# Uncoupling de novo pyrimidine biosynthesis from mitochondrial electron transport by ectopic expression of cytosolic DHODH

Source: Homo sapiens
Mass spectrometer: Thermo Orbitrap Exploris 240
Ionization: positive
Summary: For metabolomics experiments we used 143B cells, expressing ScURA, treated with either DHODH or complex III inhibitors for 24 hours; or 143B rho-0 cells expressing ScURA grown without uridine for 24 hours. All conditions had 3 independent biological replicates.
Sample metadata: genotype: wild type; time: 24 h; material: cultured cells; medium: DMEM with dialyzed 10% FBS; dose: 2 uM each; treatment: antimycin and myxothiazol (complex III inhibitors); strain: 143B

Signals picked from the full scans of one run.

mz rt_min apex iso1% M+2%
294.938 8.89 4.3e5 - -
490.892 8.89 2.4e5 - -
588.869 8.89 1.8e5 - -
605.896 8.89 1.7e5 - -
703.873 8.89 1.0e5 - -
414.884 8.91 5.5e5 15 14
392.915 8.91 4.7e5 - -
409.942 8.91 2.6e5 - -
311.965 8.91 2.5e5 - -
507.919 8.91 2.4e5 - -
357.934 8.91 2.0e5 - -
316.904 8.91 1.7e5 - -
213.988 8.91 1.6e5 - -
188.958 8.91 1.5e5 - -
332.885 8.91 1.3e5 - -
528.839 8.91 1.2e5 - -
294.905 8.91 9.1e4 - -
719.937 8.91 9.0e4 - -
140.011 8.91 9.0e4 - -
413.897 8.91 8.3e4 - -
394.895 8.91 8.1e4 - -
193.998 8.92 2.4e5 - -
293.907 8.92 1.6e5 - -
767.163 8.92 1.3e5 - -
774.314 8.92 1.0e5 - -
448.835 8.92 1.0e5 - -
391.884 8.92 9.2e4 - -
376.971 8.94 5.4e5 8 41
474.948 8.94 4.0e5 - -
476.944 8.94 1.8e5 - -
258.663 8.95 3.6e5 - -
205.082 8.95 2.0e5 - -
373.912 8.95 1.1e5 - -
276.155 8.97 1.3e5 - -
275.935 8.97 1.1e5 - -
236.957 8.97 7.8e4 - -
139.988 8.98 1.3e5 - -
280.990 9.00 1.7e5 - -
218.984 9.00 1.1e5 - -
259.164 9.00 1.1e5 - -
